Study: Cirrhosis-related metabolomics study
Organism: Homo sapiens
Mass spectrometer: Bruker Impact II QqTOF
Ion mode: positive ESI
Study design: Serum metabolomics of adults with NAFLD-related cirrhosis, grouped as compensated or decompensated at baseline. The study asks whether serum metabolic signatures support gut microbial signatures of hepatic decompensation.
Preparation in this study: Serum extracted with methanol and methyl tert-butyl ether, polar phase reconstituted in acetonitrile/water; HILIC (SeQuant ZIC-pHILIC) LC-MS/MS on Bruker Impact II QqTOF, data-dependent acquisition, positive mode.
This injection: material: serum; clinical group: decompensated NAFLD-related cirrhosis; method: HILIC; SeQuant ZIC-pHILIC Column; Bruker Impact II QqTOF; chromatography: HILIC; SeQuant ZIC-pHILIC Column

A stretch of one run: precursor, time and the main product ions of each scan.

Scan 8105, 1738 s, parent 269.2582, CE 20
223.9831; 65
241.9939; 65
250.9937; 100
251.9892; 32

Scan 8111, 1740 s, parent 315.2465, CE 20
91.0580; 100

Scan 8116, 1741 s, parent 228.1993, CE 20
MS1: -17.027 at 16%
81.0736; 57
95.0892; 100
109.1053; 98

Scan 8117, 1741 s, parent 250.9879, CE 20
196.9707; 45
223.9819; 77
241.9941; 100

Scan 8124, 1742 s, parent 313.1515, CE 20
91.0587; 100

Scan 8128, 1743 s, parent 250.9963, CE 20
196.9702; 58
223.9828; 100
241.9927; 91
250.9926; 47

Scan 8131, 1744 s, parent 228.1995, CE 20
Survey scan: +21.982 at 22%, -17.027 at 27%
67.0574; 67
95.0892; 99
109.1055; 100

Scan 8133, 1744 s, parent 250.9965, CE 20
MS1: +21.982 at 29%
196.9701; 57
223.9811; 100
241.9940; 90

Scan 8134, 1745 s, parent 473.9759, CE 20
464.9704; 100

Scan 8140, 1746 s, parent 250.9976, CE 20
196.9706; 73
223.9845; 100
241.9928; 42
250.9948; 44

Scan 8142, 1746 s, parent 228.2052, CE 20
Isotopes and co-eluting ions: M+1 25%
81.0734; 48
95.0890; 100
109.1055; 59

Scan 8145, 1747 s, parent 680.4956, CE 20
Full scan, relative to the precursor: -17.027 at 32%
607.4039; 21
663.4636; 100
664.4682; 59
